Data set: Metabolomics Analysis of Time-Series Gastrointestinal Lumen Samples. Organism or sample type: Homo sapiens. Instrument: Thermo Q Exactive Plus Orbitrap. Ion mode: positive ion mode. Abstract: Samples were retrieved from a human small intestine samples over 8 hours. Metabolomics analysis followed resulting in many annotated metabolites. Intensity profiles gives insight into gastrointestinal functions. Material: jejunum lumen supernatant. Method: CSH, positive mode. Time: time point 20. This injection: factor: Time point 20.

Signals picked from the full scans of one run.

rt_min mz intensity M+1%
11.33 173.0792 2.3e5 -
11.33 197.1682 1.3e5 -
11.33 287.1802 1.1e5 -
11.34 285.2912 9.4e4 -
11.34 198.1785 1.6e5 -
11.34 339.3466 1.3e5 -
11.36 337.2556 9.3e4 -
11.37 252.0468 2.5e5 -
11.37 883.7761 1.1e5 -
11.37 215.1515 1.0e5 -
11.37 650.8679 9.7e4 -
11.37 159.0272 1.6e5 -
11.38 227.2073 1.5e5 -
11.38 666.8387 1.3e5 -
11.38 172.1340 1.2e5 -
11.38 292.2272 1.2e5 -
11.38 232.1150 1.1e5 -
11.38 489.8943 9.2e4 -
11.39 138.0919 1.4e5 -
11.39 319.2453 1.0e5 -
11.39 140.9974 9.2e4 -
11.40 626.3515 1.2e5 -
11.41 180.1028 1.3e5 -
11.41 140.0688 1.2e5 -
11.41 213.1919 1.1e5 -
11.41 161.0076 1.0e5 -
11.42 142.0044 3.9e5 -
11.42 214.1233 1.2e5 -
11.42 600.8482 1.1e5 -
11.42 199.1818 1.0e5 -
11.44 384.3683 1.1e5 -
11.44 217.0988 8.7e4 -
11.45 940.7219 1.3e5 -
11.45 198.2375 9.5e4 -
11.46 770.8538 1.1e5 -
11.46 158.0642 1.1e5 -
11.46 142.0043 4.2e5 -
11.46 214.9576 2.0e5 -
11.46 792.7610 1.1e5 -
11.47 280.1637 9.5e4 -
11.48 598.8505 3.9e5 -
11.48 451.3629 9.1e4 -
11.49 750.7165 4.3e5 44
11.49 1117.9183 2.1e5 107
11.49 422.3281 1.5e5 -
11.49 548.8300 1.3e5 -
11.49 227.9562 1.3e5 -
11.49 480.8428 1.2e5 -
11.49 806.7781 1.1e5 -
11.50 1432.2891 5.6e5 111
11.50 743.6133 4.8e5 53
11.50 448.3519 1.5e5 -
11.50 481.4005 1.0e5 -
11.50 315.2113 2.7e5 -
11.50 158.0198 1.5e5 -
11.50 214.0529 1.2e5 -
11.50 750.7970 1.1e5 -
11.50 214.1241 9.1e4 -
11.51 214.0714 3.8e5 -
11.52 158.9647 4.7e5 -
11.52 310.2388 1.5e5 -
11.52 548.4695 1.4e5 -
11.52 196.2210 1.1e5 -
11.53 214.1163 1.7e5 -
11.53 252.2332 1.5e5 -
11.53 140.9975 1.1e5 -
11.53 125.9867 1.0e5 -
11.53 786.8425 1.8e5 -
11.53 214.0628 1.7e5 -
11.54 214.1503 5.4e5 -
11.54 602.8620 1.6e5 -
11.54 760.8255 1.3e5 -
11.54 342.8702 1.2e5 -
11.54 218.1523 1.2e5 -
11.54 278.2493 1.0e5 -
11.54 152.1440 9.8e4 -
11.55 558.8598 9.9e4 -
11.56 588.8213 1.3e5 -
11.57 354.8961 1.8e5 -
11.57 341.3177 1.6e5 -
11.58 214.1444 5.6e5 -
11.58 142.0043 4.1e5 -
11.58 198.1776 2.9e5 -
11.58 334.2366 2.1e5 -
11.59 498.9031 3.6e5 -
11.59 214.1130 2.3e5 -
11.59 302.1419 1.4e5 -
11.59 412.8549 1.2e5 -
11.59 223.2175 9.8e4 -
11.59 532.8602 1.0e5 -
11.60 566.8909 2.0e5 -
11.60 140.1269 1.0e5 -
11.61 676.8669 3.1e5 -
11.61 744.8542 2.3e5 -
11.61 213.1918 1.1e5 -
11.61 314.2701 1.0e5 -
11.62 352.8990 5.2e5 -
11.62 239.2255 3.1e5 -
11.62 478.8456 1.9e5 -
11.62 786.8425 1.6e5 -
11.62 682.8085 1.2e5 -
11.62 336.2522 4.4e5 -
11.62 885.7915 4.3e5 66
11.62 803.5470 4.2e5 61
11.62 880.8363 3.8e5 41
11.62 436.3283 2.7e5 -
11.62 304.2622 2.2e5 -
11.62 214.0644 1.6e5 -
11.62 198.1968 1.5e5 -
11.62 901.7649 1.4e5 42
11.62 624.8507 1.4e5 -
11.62 626.3509 1.3e5 -
11.62 338.2680 1.1e5 -
11.63 378.2996 1.5e5 -
11.63 447.9059 1.5e5 -
11.63 254.2489 9.6e4 -
11.64 634.8790 1.1e5 -
11.65 225.2101 4.8e5 -
11.65 214.1096 4.0e5 -
11.65 214.0679 2.7e5 -
11.65 158.0354 1.5e5 -
11.65 466.3817 1.0e5 -
11.65 312.2547 9.8e4 -
11.65 352.2474 1.5e5 -
11.65 196.1208 1.0e5 -
11.66 173.0792 2.3e5 -
11.66 140.9978 1.1e5 -
11.67 186.2225 2.1e5 -
11.67 214.1132 1.5e5 -
11.67 450.3426 1.3e5 -
11.67 360.3250 1.2e5 -
11.67 332.2211 1.0e5 -
11.67 132.1388 9.6e4 -
11.67 166.1596 9.0e4 -
11.68 838.8419 9.5e4 -
11.68 228.2336 8.7e4 -
11.68 198.1968 1.5e5 -
11.68 241.2230 1.3e5 -
11.68 319.2451 1.1e5 -
11.70 381.2996 1.2e5 -
11.71 159.0273 1.9e5 -
11.71 142.0044 3.9e5 -
11.71 252.0467 2.2e5 -
11.71 210.0592 1.5e5 -
11.71 142.1596 1.3e5 -
11.71 363.9314 1.0e5 -
11.71 451.3630 8.9e4 -
11.72 144.1752 2.5e5 -
11.72 481.2555 1.1e5 -
11.72 217.0988 1.0e5 -
11.73 1119.9330 2.0e5 -
11.73 128.9540 1.4e5 -
11.74 490.8716 1.6e5 -
11.74 546.8331 1.5e5 -
11.74 372.0478 1.1e5 -
11.74 138.1283 1.7e5 -
11.74 734.8262 1.3e5 -
11.74 160.0151 1.3e5 -
11.74 844.8006 1.1e5 -
11.75 488.8744 5.0e5 -
11.75 745.6292 4.5e5 -
11.75 692.8376 2.9e5 -
11.75 534.4536 2.3e5 -
11.75 1120.9360 2.2e5 -
11.75 548.4694 1.5e5 -
11.75 854.8300 1.3e5 -
11.75 256.0473 1.2e5 -
11.75 285.2912 9.5e4 -
11.75 942.7368 9.2e4 -
11.76 450.3594 3.0e5 -
11.76 410.8578 2.1e5 -
11.76 243.9427 1.4e5 -
11.76 198.1965 1.3e5 -
11.77 431.9186 1.3e5 -
11.77 187.1269 1.1e5 -
11.77 198.2378 9.5e4 -
11.77 354.8960 1.8e5 -
11.77 215.1058 1.2e5 -
11.77 177.0223 1.1e5 -
11.80 214.0680 2.0e5 -
11.81 142.9968 3.4e5 -
11.81 394.2948 1.9e5 -
11.81 391.2563 1.7e5 -
11.81 386.3800 5.3e5 -
11.81 358.0852 3.7e5 -
11.81 218.0853 2.6e5 -
11.81 737.6983 2.2e5 -
11.81 159.6999 1.8e5 51
11.81 367.4019 1.4e5 -
11.81 367.3372 1.3e5 -
11.81 766.7472 1.1e5 -
11.81 478.3726 9.9e4 -
11.82 131.0860 3.9e5 -
11.82 1079.0311 3.6e5 -
11.82 162.1365 3.0e5 -
11.82 810.8013 2.4e5 -
11.82 179.1802 1.2e5 -
11.83 448.3524 2.4e5 -
11.83 350.2556 2.0e5 -
11.83 372.3208 1.2e5 -
11.83 252.2332 9.2e4 -
11.83 247.2431 5.3e5 -
11.83 236.1686 4.3e5 -
11.83 357.8346 3.0e5 46
11.83 159.1175 2.8e5 -
11.83 738.7122 2.7e5 44
11.84 215.1803 5.5e5 -
11.84 145.1018 5.3e5 -
11.84 201.1645 5.3e5 -
11.84 386.3800 4.9e5 -
11.84 205.1959 4.9e5 -
11.84 285.2588 4.6e5 -
11.84 245.2275 4.5e5 -
11.84 181.4274 4.5e5 -
11.84 163.1486 4.4e5 -
11.84 725.7784 4.3e5 -
11.84 159.1532 3.8e5 -
11.84 271.2430 3.7e5 -
11.84 299.2745 3.6e5 -
11.84 159.0417 3.4e5 -
11.84 301.2902 3.3e5 -
11.84 193.1960 3.0e5 -
11.84 159.2646 2.1e5 -
11.84 724.3334 2.0e5 -
11.84 181.6737 1.5e5 -
11.84 128.0626 1.4e5 -
11.84 261.2589 1.4e5 -
11.84 121.1017 1.4e5 -
11.84 173.1334 1.2e5 -
11.85 371.3172 4.2e5 -
11.85 732.6640 3.1e5 -
11.85 729.6162 1.7e5 -
11.85 392.2745 1.7e5 -
11.85 797.6422 1.1e5 -
11.86 751.7124 5.4e5 -
11.86 746.6327 3.4e5 -
11.86 258.0988 3.3e5 -
11.86 199.1824 1.3e5 -
11.86 159.5885 1.1e5 -
11.86 1440.3302 2.4e5 -
11.86 478.3743 1.1e5 -
11.88 121.0289 1.7e5 -
11.88 479.4151 9.9e4 -
11.88 392.3045 9.0e4 -
11.89 214.1515 5.0e5 -
11.89 198.1775 2.8e5 -
11.89 288.9234 2.5e5 -
11.89 498.9031 2.4e5 -
11.89 214.9565 1.5e5 -
11.89 909.8708 1.3e5 -
11.90 908.8680 1.3e5 -
11.91 210.0592 2.0e5 -
11.91 356.9109 1.2e5 -
11.91 196.1203 1.2e5 -
11.92 447.9057 1.2e5 -
11.92 196.2208 1.1e5 -
11.92 676.8667 2.3e5 -
11.92 803.5462 1.8e5 -
11.92 590.8188 1.3e5 -
11.92 213.2330 9.6e4 -
11.93 600.8481 1.2e5 -
11.93 209.0815 1.1e5 -
11.94 195.1236 2.2e5 -
11.94 743.6702 1.4e5 -
11.95 196.1810 1.7e5 -
11.95 744.8551 1.5e5 -
11.95 732.6721 1.4e5 -
11.95 158.0352 1.4e5 -
11.95 666.8385 1.2e5 -
11.95 173.0792 1.1e5 -
11.95 228.1971 1.2e5 -
11.95 197.1682 1.2e5 -
11.96 132.1388 1.1e5 -
11.97 608.8794 4.5e5 -
11.97 336.2522 3.3e5 19
11.97 422.3281 2.2e5 -
11.97 379.9181 1.3e5 -
11.97 566.8914 1.1e5 -
11.98 318.2420 2.9e5 -
11.98 530.8627 2.7e5 -
11.98 217.1058 1.8e5 -
11.98 334.2366 1.7e5 -
11.98 750.7966 1.3e5 -
11.99 159.0272 1.8e5 -
11.99 321.2607 1.3e5 -
11.99 430.2453 1.3e5 -
11.99 663.4563 1.2e5 -
11.99 258.1509 1.2e5 -
11.99 252.0468 1.4e5 -
11.99 157.9917 1.1e5 -
11.99 356.3172 8.8e4 -
12.00 438.3503 2.5e5 -
12.00 462.8750 1.3e5 -
12.00 130.1537 1.1e5 -
12.01 429.2419 4.2e5 -
12.01 213.2289 2.5e5 -
12.01 227.9562 1.2e5 -
12.01 692.8377 1.8e5 -
12.01 214.0642 1.5e5 -
12.01 804.5503 1.1e5 -
12.02 702.8660 1.6e5 -
12.02 624.8500 1.4e5 -
12.02 520.4382 1.2e5 -
12.03 598.8504 3.2e5 -
12.03 436.3277 3.2e5 -
12.03 682.8085 1.6e5 -
12.03 284.9946 1.2e5 -
12.03 549.4737 1.1e5 -
12.04 757.6867 2.5e5 66
12.04 187.0583 2.4e5 -
12.04 391.2563 1.6e5 -
12.04 447.9058 1.2e5 -
12.04 450.3433 1.2e5 -
12.04 320.2575 4.8e5 -
12.04 343.3334 2.2e5 -
12.04 752.7317 2.0e5 -
12.05 200.1929 2.1e5 -
12.05 341.3178 1.8e5 -
12.05 548.8306 1.7e5 -
12.05 159.0272 1.6e5 -
12.05 151.0972 1.3e5 -
12.05 536.8044 1.2e5 -
12.05 130.1322 9.6e4 -
12.06 469.3306 1.2e5 -
12.07 130.1656 1.2e5 -
12.07 158.0645 1.1e5 -
12.07 354.3133 1.1e5 -
12.07 214.0645 1.7e5 -
12.08 138.1283 1.7e5 -
12.08 760.8280 1.6e5 -
12.08 388.3438 1.5e5 -
12.08 166.1596 1.2e5 -
12.09 187.0624 3.2e5 -
12.09 228.1970 1.4e5 -
12.09 284.2788 1.2e5 -
12.10 274.8823 1.2e5 -
12.10 252.2331 1.3e5 -
12.11 663.4556 1.1e5 -
12.11 149.0603 1.1e5 -
12.13 228.2334 1.3e5 -
12.13 130.1535 1.1e5 -
12.13 140.9977 1.3e5 -
12.14 214.0646 2.2e5 -
12.14 425.4479 1.2e5 -
12.15 450.3594 4.1e5 -
12.15 214.0576 1.3e5 -
12.15 362.0187 1.2e5 -
12.16 214.0714 4.1e5 -
12.16 443.4222 1.7e5 -
12.16 159.0272 1.4e5 -
12.16 122.0969 1.4e5 -
12.16 208.8922 1.0e5 -
12.16 214.0365 5.4e5 -
12.16 192.1392 2.3e5 -
12.16 400.3996 1.5e5 -
12.16 487.3946 1.2e5 -
12.17 297.2631 2.6e5 -
12.17 214.1131 2.3e5 -
12.17 243.9426 1.8e5 -
12.17 481.2555 1.4e5 -
12.18 214.9579 2.2e5 -
12.19 206.8948 1.7e5 -
12.19 520.4379 1.2e5 -
12.19 172.2067 4.2e5 -
12.20 481.4003 1.8e5 -
12.20 402.8263 1.4e5 -
12.21 232.1148 1.2e5 -
12.22 515.4262 1.8e5 -
12.22 228.1971 1.2e5 -
12.22 198.1776 2.7e5 -
12.22 181.1706 2.3e5 -
12.22 279.2333 1.2e5 -
12.23 359.3283 1.8e5 -
12.23 278.2492 1.7e5 -
12.23 478.4309 1.5e5 -
12.24 188.0545 5.3e5 -
12.24 298.2753 3.7e5 -
12.24 366.3747 2.3e5 -
12.24 391.3158 1.9e5 -
12.24 501.4101 1.8e5 -
12.24 159.0273 1.5e5 -
12.24 466.3816 1.4e5 -
12.24 354.3131 1.4e5 -
12.25 170.1181 1.5e5 -
12.25 142.0043 4.7e5 -
12.25 186.2225 3.0e5 -
12.25 448.3520 2.1e5 -
12.25 381.2995 1.3e5 -
12.25 520.4381 1.1e5 -
12.26 215.1058 1.5e5 -
12.26 304.1804 1.4e5 -
12.26 187.1269 1.2e5 -
12.27 468.8167 1.5e5 -
12.28 281.2682 3.2e5 -
12.28 357.3491 1.6e5 -
12.28 449.1557 1.5e5 -
12.28 304.0604 1.2e5 -
12.28 400.8292 1.4e5 -
12.29 372.0479 1.7e5 -
12.29 344.8675 1.6e5 -
